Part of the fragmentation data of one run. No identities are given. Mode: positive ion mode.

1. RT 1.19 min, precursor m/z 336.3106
strong (>30%): 151.0651
medium (5-30%): 70.9840 88.9120 124.9090 133.1790 145.8490 169.1960 210.1720 213.0960 235.0220 317.8251 319.1640
weak (<5%): 132.8790 180.1310 200.1800

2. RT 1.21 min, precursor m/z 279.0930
strong (>30%): 148.9210 164.8790 167.1160 179.1210 195.1041 219.0211 223.0380 233.2011 251.0850
medium (5-30%): 57.0120 129.0110 137.0371 142.0050 175.1780 176.1170 177.1350 177.9490 200.9520

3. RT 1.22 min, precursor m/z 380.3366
strong (>30%): 132.9920 195.0990 363.3290
medium (5-30%): 71.0680 81.0940 89.1130 115.0620 156.7991 213.1380 243.8570 249.0560 279.0090 289.2881 362.8290
weak (<5%): 117.0760 177.0660 244.2680 245.2810 333.7830

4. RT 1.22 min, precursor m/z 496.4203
strong (>30%): 133.1230 176.9520 283.0560
medium (5-30%): 88.9870 159.1230 195.0590 283.7210 292.1240 310.3860 360.9880 375.0690 401.0560 475.2510 479.2840

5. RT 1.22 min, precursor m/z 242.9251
strong (>30%): 106.9530 125.0020 126.9470 139.0450 141.9681 147.0730 156.0610 159.9430 177.9010 180.0740 183.2311 186.0490 189.9390
medium (5-30%): 167.9160 184.9041 217.7640

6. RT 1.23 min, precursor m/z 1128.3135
strong (>30%): 281.1721 355.0600 429.0911
medium (5-30%): 225.0011 239.1770 242.9510 265.2220 299.0320 313.1000 345.1180 354.6810 359.1360 368.9930 415.0161 429.4130 448.6540 503.0571 572.7640 593.9020 652.5990 864.6800 883.9780 949.8420

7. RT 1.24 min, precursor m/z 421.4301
strong (>30%): 89.0641 133.1170
medium (5-30%): 86.9950 151.1570 177.0330 195.0410 403.1510
weak (<5%): 68.9270

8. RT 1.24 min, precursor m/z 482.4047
strong (>30%): 132.9541 283.1731
medium (5-30%): 70.8790 88.9900 195.1410 279.1641 286.8430 288.9451 301.1701 414.6580 440.1480
weak (<5%): 465.2460

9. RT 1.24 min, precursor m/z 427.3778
strong (>30%): 110.9320 128.8600 244.7340 269.2430 271.2211 381.2950
medium (5-30%): 105.0630 146.9711 287.0380 296.8890 324.2371 328.7601

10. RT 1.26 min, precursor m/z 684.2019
strong (>30%): 340.8720 429.1250
medium (5-30%): 104.9970 120.8520 220.9750 222.2231 239.1250 295.2880 299.0750 354.7930 355.2290 355.6940 359.0101 405.0850 422.0490 451.1410 537.8190

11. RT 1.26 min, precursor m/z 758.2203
strong (>30%): 281.0490 429.1820 503.0240
medium (5-30%): 248.8250 294.9960 340.7601 341.1580 355.1710 414.9830 503.3540 503.8971 684.6931 696.3090
weak (<5%): 265.1951 484.7910 501.2460 502.3330 731.8070

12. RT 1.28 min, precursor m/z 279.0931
strong (>30%): 149.0511 166.9901 195.1190 219.0591 223.0910 250.9790
medium (5-30%): 101.0210 131.0330 164.8251 177.1500 178.9040 233.0710 244.0800

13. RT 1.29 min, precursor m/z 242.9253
strong (>30%): 106.9440 113.0660 155.9390 157.9611 200.9120 218.0971
medium (5-30%): 100.0250 132.9370 159.0720 201.2340

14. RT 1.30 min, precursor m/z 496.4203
strong (>30%): 89.0431 133.0060 283.1090
medium (5-30%): 121.1310 138.0400 176.9670 191.2130 195.0750 221.7890 271.1430 312.7730 361.3450 368.7300 479.5100
weak (<5%): 360.8740

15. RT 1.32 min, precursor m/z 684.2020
strong (>30%): 340.8440 429.2330
medium (5-30%): 89.0080 148.9130 179.0580 193.1891 215.1250 221.1110 222.8710 268.2930 310.9150 341.2500 357.2000 359.3381 372.9770 398.9440 400.9250 406.1530 427.9690 428.8590 461.4520 548.3370
weak (<5%): 294.1651 302.9580 354.8780

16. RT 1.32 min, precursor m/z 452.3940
strong (>30%): 89.1210 133.1560 227.1420 239.0970 241.2630
medium (5-30%): 69.0970 145.0840 149.0100 194.7810 195.0930 243.1880 316.8470 323.0740 435.8020 436.1840

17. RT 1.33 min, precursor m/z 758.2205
strong (>30%): 281.0280 341.1121 429.0640 503.1370
medium (5-30%): 248.8200 299.1210 324.8720 354.3690 355.0190 367.0861 414.8091 415.1430 562.1050 584.2961 640.5950 644.6821 672.3210 672.6870 673.7391 710.0610 712.6141 722.2650 731.8180 740.6580 749.5350
weak (<5%): 462.3140 556.5340 614.5800 621.8160 639.6730 651.0560 652.4710 680.4790 683.8440 697.5950 713.5010

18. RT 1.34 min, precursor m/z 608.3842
strong (>30%): 89.0730 133.0481 177.1251 591.2630 608.3931
medium (5-30%): 86.9830 115.0050 123.9830 219.1070 239.1330 302.9800 305.2030 309.0930 321.2010 327.3350 371.1450 396.8540 410.1990 410.7930 445.0130 468.3741 495.2420 536.0600 546.4000 550.1460 591.5991 592.2740 592.8500 600.5210
weak (<5%): 323.2140 337.0750

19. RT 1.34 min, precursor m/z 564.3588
strong (>30%): 89.0230 133.0900 177.0920 547.3670
medium (5-30%): 86.9720 130.9130 201.1201 219.0290 265.1310 353.3460 415.6730 503.3130 503.7380 546.9700 548.0541
weak (<5%): 176.7910 220.9930 457.3830 505.5280

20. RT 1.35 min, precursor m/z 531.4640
strong (>30%): 275.1080 516.7880

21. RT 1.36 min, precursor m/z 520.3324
strong (>30%): 89.0620 133.1391 503.3430
medium (5-30%): 177.1310 221.1300 459.2830
weak (<5%): 87.1070 175.0721 283.0721 353.2021

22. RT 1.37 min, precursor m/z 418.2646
strong (>30%): 89.0350 133.0440 401.2440 418.2700
medium (5-30%): 72.9791 87.0050 100.9930 106.9840 145.0501 160.8911 163.0200 175.0690 177.1690 191.2400 195.1320 207.1661 215.0620 239.0160 251.0370 295.1840 339.2270 357.0811 373.2941 383.1800 401.8040

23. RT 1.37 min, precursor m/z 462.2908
strong (>30%): 89.0521 133.0630 445.1941
medium (5-30%): 87.0190 101.1240 130.9921 144.9330 151.0470 175.0110 177.1201 195.2510 215.2300 239.1930 251.1580 269.0440 295.3300 313.3600 327.3190 339.2060 351.0980 427.1600
weak (<5%): 87.9530 357.4300 399.3100

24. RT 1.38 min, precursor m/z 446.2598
strong (>30%): 87.0220 89.0730 131.0291 133.1240 175.0660 219.1250 282.9480 429.1870
medium (5-30%): 98.9280 103.1240 147.1230 177.0880 195.1491 221.1550 239.1130 261.1060 263.2070 283.2700 307.1420 327.1351
weak (<5%): 117.1240 150.9930 156.8970 235.0521 351.0440 411.2280

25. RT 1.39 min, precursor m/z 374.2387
strong (>30%): 89.0561 133.0211 357.2241
medium (5-30%): 87.0351 101.1240 119.0780 131.0630 145.0110 151.0750 163.0410 175.0580 177.0211 195.1340 207.0240 239.1031 269.0520 283.1320
weak (<5%): 295.1651 313.0800

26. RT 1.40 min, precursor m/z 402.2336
strong (>30%): 87.0521 88.9990 103.0920 131.0141 133.0481 175.0961 219.0480 239.0961 385.2610
medium (5-30%): 128.9941 147.0460 177.1261 195.0441 236.9990 263.1460 265.1000 283.2160 307.2550
weak (<5%): 217.0260

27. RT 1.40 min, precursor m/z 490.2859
strong (>30%): 87.0051 89.0731 103.0170 131.0050 133.1110 175.0451 177.1131 263.2440 473.3181
medium (5-30%): 72.9990 111.1250 147.1361 195.1481 205.0980 217.0140 219.0680 221.1290 235.1660 239.0460 283.2270 296.0050 305.1891 307.1050 327.0540 327.3710 345.4261 348.9660 351.1001 385.2970 395.2610 443.3020 455.2381 472.1920
weak (<5%): 201.1501 279.0441 282.7780

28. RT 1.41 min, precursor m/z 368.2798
strong (>30%): 130.1660 201.1340 333.1180
medium (5-30%): 88.0190 133.0000 144.0360 154.8460 219.2110 223.0620 233.0560 239.0991 242.9200 253.0600 322.2321 332.1990 333.6610 351.2991
weak (<5%): 124.9780 174.8140 183.1440 227.1550 251.0380 336.9980 337.8680

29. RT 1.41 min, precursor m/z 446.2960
strong (>30%): 87.0461 89.0721 103.0790 133.1301 175.1540 177.0530 195.1400 429.2950
medium (5-30%): 117.1250 131.1020 147.0800 157.0680 207.1450 219.1451 234.9990 239.1690 262.9930 265.2050 283.2130 306.9650 307.2770 310.9200 327.1790 351.4120 385.1140 430.1550
weak (<5%): 165.0661 350.9540

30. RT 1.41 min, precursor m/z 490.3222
strong (>30%): 87.0330 89.0760 133.0200 177.0160 283.3280 473.3250 490.3210
medium (5-30%): 103.0320 117.0430 131.0320 147.0700 148.9021 157.0330 160.1810 163.1560 175.0190 195.1340 206.9380 219.0691 239.2210 263.0181 307.0180 327.2610 330.8791 351.1360 371.3470 395.3241 415.4350 443.9810 472.2071
weak (<5%): 113.0030 211.0871 221.2670 281.1850 367.1430

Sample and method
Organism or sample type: Komagataella phaffii
Mass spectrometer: Orbitrap ID-X
Study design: Lipidomics of the yeast Komagataella phaffii by reverse-phase LC-MS/MS and MSn on an Orbitrap ID-X. The data set serves lipid annotation using MS3 fragmentation; no experimental groups are compared.
Material: yeast cells
Method: reverse phase, positive mode, MSn (MS3) on Orbitrap ID-X
Data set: Komagataella phaffii lipids RP IDX
